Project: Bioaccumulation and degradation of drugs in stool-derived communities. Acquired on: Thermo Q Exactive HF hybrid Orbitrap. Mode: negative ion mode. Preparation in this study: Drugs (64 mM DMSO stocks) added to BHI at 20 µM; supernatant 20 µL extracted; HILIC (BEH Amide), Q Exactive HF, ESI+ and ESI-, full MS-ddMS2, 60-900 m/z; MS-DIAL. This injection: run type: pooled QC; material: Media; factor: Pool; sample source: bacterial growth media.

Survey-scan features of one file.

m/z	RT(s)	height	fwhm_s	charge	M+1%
162.982	55	1.7e5	13	-	-
141.018	55	1.3e5	3	-	-
275.104	55	1.4e6	4	-	-
277.060	55	1.1e6	6	1	12
341.044	55	9.3e5	5	1	17
483.211	55	8.0e5	4	1	31
514.231	55	6.5e5	3	1	22
127.039	55	6.0e5	10	-	-
277.096	55	5.4e5	5	-	-
242.117	55	4.9e5	4	-	-
80.964	55	4.4e5	3	-	-
181.098	55	4.2e5	5	-	-
75.008	55	3.7e5	15	-	-
517.231	55	3.6e5	3	-	-
288.109	55	3.1e5	6	-	-
204.087	55	2.7e5	3	-	-
537.166	55	2.7e5	3	-	-
306.110	55	2.1e5	5	-	-
201.076	55	2.0e5	4	-	-
171.029	55	1.9e5	11	-	-
169.014	55	1.7e5	3	-	-
288.073	55	1.6e5	2	-	-
453.272	55	1.6e5	4	-	-
779.293	55	1.4e5	3	-	-
391.184	55	1.4e5	5	-	-
143.034	56	1.4e6	4	-	-
482.262	56	1.3e6	4	1	22
505.230	56	1.2e6	3	1	28
186.040	56	1.1e6	5	-	-
409.246	56	1.1e6	13	-	-
158.045	56	1.1e6	8	-	-
202.072	56	1.1e6	5	-	-
286.141	56	9.8e5	7	1	13
271.096	56	9.3e5	3	-	-
60.280	56	6.5e5	5	-	-
197.129	56	6.1e5	4	-	-
287.125	56	6.1e5	13	1	21
159.029	56	5.7e5	6	-	-
60.279	56	5.4e5	5	-	-
185.045	56	5.3e5	5	-	-
142.050	56	4.2e5	10	-	-
140.035	56	4.0e5	5	-	-
186.077	56	3.7e5	8	-	-
182.118	56	3.6e5	11	-	-
301.084	56	3.4e5	3	-	-
182.028	56	3.3e5	11	-	-
99.044	56	3.3e5	4	-	-
127.000	56	3.2e5	6	-	-
469.250	56	3.1e5	5	-	-
386.157	56	3.1e5	4	-	-
276.055	56	3.0e5	8	-	-
258.008	56	2.9e5	7	-	-
298.177	56	2.9e5	8	-	-
502.231	56	2.9e5	3	-	-
444.199	56	2.7e5	3	-	-
271.040	56	2.6e5	3	-	-
208.010	56	2.4e5	3	-	-
279.018	56	2.0e5	4	-	-
223.109	56	1.9e5	6	-	-
230.067	56	1.9e5	5	-	-
181.061	56	1.8e5	5	-	-
123.044	56	1.8e5	9	-	-
279.093	56	1.8e5	4	-	-
124.027	56	1.8e5	3	-	-
274.094	56	1.7e5	3	-	-
181.995	56	1.6e5	3	-	-
386.121	56	1.5e5	3	-	-
319.039	56	1.5e5	6	-	-
125.024	56	1.5e5	3	-	-
154.998	56	1.4e5	5	-	-
219.077	56	8.8e5	6	-	-
247.100	56	5.3e5	4	-	-
79.956	56	4.4e5	2	-	-
273.092	56	3.4e5	3	-	-
477.246	56	3.3e5	3	-	-
238.049	56	3.0e5	4	-	-
172.007	56	2.9e5	4	-	-
200.093	56	2.8e5	4	-	-
152.035	56	2.7e5	4	-	-
169.098	56	2.7e5	5	-	-
242.050	56	2.5e5	3	-	-
122.975	56	2.5e5	7	-	-
119.031	56	2.5e5	3	-	-
159.066	56	2.4e5	9	-	-
596.331	56	2.4e5	5	-	-
423.115	56	2.3e5	3	-	-
189.022	56	2.0e5	3	-	-
206.013	56	2.0e5	3	-	-
461.204	56	2.0e5	2	-	-
170.045	56	1.7e5	3	-	-
277.184	56	1.7e5	5	-	-
303.109	56	1.7e5	4	-	-
141.018	56	1.6e5	3	-	-
177.041	56	1.5e5	4	-	-
340.188	56	1.5e5	9	-	-
392.178	56	1.5e5	5	-	-
246.044	56	1.4e5	3	-	-
116.920	56	1.4e5	7	-	-
212.056	56	1.3e5	4	-	-
256.119	56	1.3e5	3	-	-
